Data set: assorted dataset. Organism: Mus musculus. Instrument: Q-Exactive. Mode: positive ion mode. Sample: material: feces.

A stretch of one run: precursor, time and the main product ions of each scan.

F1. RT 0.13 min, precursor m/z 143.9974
56.9654 14
70.0130 16
79.0182 100
81.0146 4
84.9599 76
88.0234 50
90.0198 2
98.0603 4
98.0967 2
99.0443 4
102.9705 15
120.0241 4
120.9813 6
121.9666 4
122.0197 12

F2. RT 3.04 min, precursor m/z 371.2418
69.0703 41
81.0702 91
86.0967 77
93.0701 69
95.0493 44
95.0857 93
105.0703 48
107.0859 73
109.0652 47
109.1016 88
119.0860 53
120.0812 45
121.1017 85
123.1173 58
124.0763 42
133.1018 55
135.0811 42
135.1174 49
137.0968 45
139.1124 37
145.1017 49
147.1174 50
149.0966 37
153.0915 57
232.0973 68
319.2275 49
337.2372 37
371.2399 100

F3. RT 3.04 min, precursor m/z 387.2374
81.0702 100
86.0967 88
93.0701 88
95.0494 53
95.0858 79
105.0703 49
107.0858 92
109.0652 72
109.1016 76
119.0860 69
121.1017 85
123.0809 44
123.1173 62
125.0967 48
131.0862 41
133.1018 58
135.0810 45
135.1174 40
137.0969 40
145.1018 45
147.1174 55
149.0966 59
153.0916 56
157.1015 43
177.0917 42
335.2220 61
353.2495 52
371.2584 39

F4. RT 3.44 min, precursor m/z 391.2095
67.0547 15
69.0703 15
70.0655 11
79.0546 12
81.0701 28
86.0966 15
91.0544 11
93.0701 23
95.0857 25
105.0702 17
107.0858 23
109.0652 10
109.1015 23
119.0860 16
121.0653 11
121.1016 24
123.1173 15
131.0860 11
133.1018 18
135.1173 14
137.0969 13
145.1017 16
147.1174 13
149.0238 26
159.1171 14
355.2638 19
373.1985 11
391.2096 100

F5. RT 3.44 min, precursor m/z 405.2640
69.0703 36
81.0701 84
84.0811 36
85.0650 36
86.0966 84
93.0701 75
95.0857 90
105.0701 54
107.0859 75
109.0651 51
109.1016 63
119.0859 62
120.0813 100
121.1016 53
123.1171 36
133.1017 58
135.1171 36
145.1017 41
147.1174 52
149.0966 36
149.1329 37
159.1172 57
229.1592 38
351.2336 51
353.2487 91
369.2435 67
371.2587 97
388.2607 46

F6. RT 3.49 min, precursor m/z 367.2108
69.0703 10
81.0702 15
84.0811 7
85.0650 7
86.0967 8
93.0701 12
95.0857 19
105.0701 11
107.0859 14
109.0651 9
109.1016 14
119.0859 11
121.1016 13
131.0861 7
133.1017 13
137.0967 11
147.1175 7
159.1171 9
267.1745 9
269.1907 10
285.1853 9
287.2009 8
315.2326 8
331.1917 7
332.2227 21
349.2015 11
350.2328 16
367.2098 100

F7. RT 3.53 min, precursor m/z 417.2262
67.0546 6
69.0703 6
70.0656 13
79.0546 5
81.0702 15
83.0858 5
84.0809 8
86.0602 7
86.0967 9
93.0701 10
95.0857 13
104.0708 5
105.0702 7
107.0859 10
109.1016 8
119.0861 8
121.1016 8
133.1019 8
135.1175 7
145.1017 8
147.1172 5
159.1170 6
167.0707 12
173.1329 5
181.0501 7
308.2593 13
399.2144 6
417.2252 100

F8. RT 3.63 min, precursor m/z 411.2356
67.0547 61
69.0703 49
70.0656 42
79.0545 45
81.0701 82
91.0543 52
93.0701 88
95.0493 39
95.0857 70
97.0651 38
105.0702 65
107.0858 66
109.0652 41
109.1015 66
117.0702 43
119.0861 67
121.1015 57
131.0862 62
133.1017 55
135.0811 38
145.1016 51
147.1174 45
159.1172 47
171.1172 37
263.0922 42
278.1155 53
357.2704 100
411.2366 97

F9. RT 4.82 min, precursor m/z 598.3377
146.0606 5
162.0553 100
163.0586 10
174.0556 2
190.0506 43
191.0540 5
192.0662 5
208.0612 88
209.0645 10
355.2638 23
356.2671 7

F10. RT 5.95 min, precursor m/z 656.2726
59.0497 3
81.0701 3
95.0857 3
109.1017 2
227.1182 3
271.1446 4
284.1156 2
285.1236 3
286.1316 9
287.1368 2
297.1237 25
298.1269 4
299.1395 100
300.1429 18
301.1560 8
315.1342 4
583.2565 4
584.2618 3

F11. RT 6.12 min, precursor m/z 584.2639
211.0872 4
213.1031 2
227.1183 7
269.1049 4
271.1077 4
271.1443 3
282.2796 4
283.2828 3
285.1236 3
286.1316 27
287.1351 6
299.1395 100
300.1431 16
301.1564 4
584.2648 3

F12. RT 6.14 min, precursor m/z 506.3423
57.0704 11
95.0857 2
251.0471 39
252.0505 5
307.1099 58
308.1132 10
363.1726 100
364.1759 22
365.1791 2
419.2352 38
420.2386 12
475.2981 14
476.3005 4

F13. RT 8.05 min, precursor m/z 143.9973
56.9653 13
62.9295 3
70.0130 15
79.0182 100
81.0145 4
84.9599 45
88.0233 47
90.0198 2
98.0602 3
98.0966 4
99.0442 3
102.9705 9
120.0240 3
120.9812 3
121.9666 19
122.0197 9

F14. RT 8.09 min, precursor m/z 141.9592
56.9654 9
70.0130 17
72.9375 2
79.0182 100
84.9600 9
88.0234 45
113.9642 3
120.0241 4

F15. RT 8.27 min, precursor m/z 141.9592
56.9654 9
70.0130 17
72.9375 3
79.0182 100
84.9600 17
88.0234 49
102.9706 4
113.9641 4
120.0241 5

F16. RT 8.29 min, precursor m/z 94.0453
62.0243 5
67.0547 7
68.0500 4
71.0295 100
72.0283 17
80.0347 24
81.0334 4

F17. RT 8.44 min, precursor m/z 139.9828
56.9653 9
70.0130 16
72.9375 6
79.0182 100
84.9600 43
88.0234 51
90.9478 4
97.0286 3
102.9706 9
113.9641 7
118.9679 2
120.0241 7
120.9813 3
131.9749 4

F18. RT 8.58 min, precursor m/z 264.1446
60.0656 2
70.8860 3
72.0812 4
72.8918 3
77.9155 3
81.0451 3
81.0702 3
84.9600 12
104.9849 3
115.0756 3
122.0718 100
129.0547 3
144.0483 20
168.9252 3
170.8964 4
172.9527 20
182.9033 13
183.8559 3
190.9635 3
197.1540 3
200.9848 3
237.9078 3
240.9104 13
242.9073 4

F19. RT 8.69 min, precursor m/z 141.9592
56.9653 8
70.0130 16
79.0182 100
84.9599 11
88.0233 43
102.9705 2
120.0241 5

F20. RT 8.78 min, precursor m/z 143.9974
56.9654 14
70.0130 16
79.0182 100
81.0146 5
84.9600 57
88.0234 45
90.0198 2
102.9706 12
120.0241 4
120.9813 4
121.9666 10
122.0197 11

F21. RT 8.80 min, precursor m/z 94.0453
53.0391 2
60.0220 2
62.0243 3
67.0546 5
68.0499 3
71.0295 100
72.0283 15
80.0347 18
81.0335 2

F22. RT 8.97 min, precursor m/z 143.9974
56.9653 12
70.0130 15
79.0182 100
81.0146 4
84.9599 54
88.0233 47
90.0198 2
102.9705 11
120.0241 3
120.9813 4
121.9666 9
122.0197 10
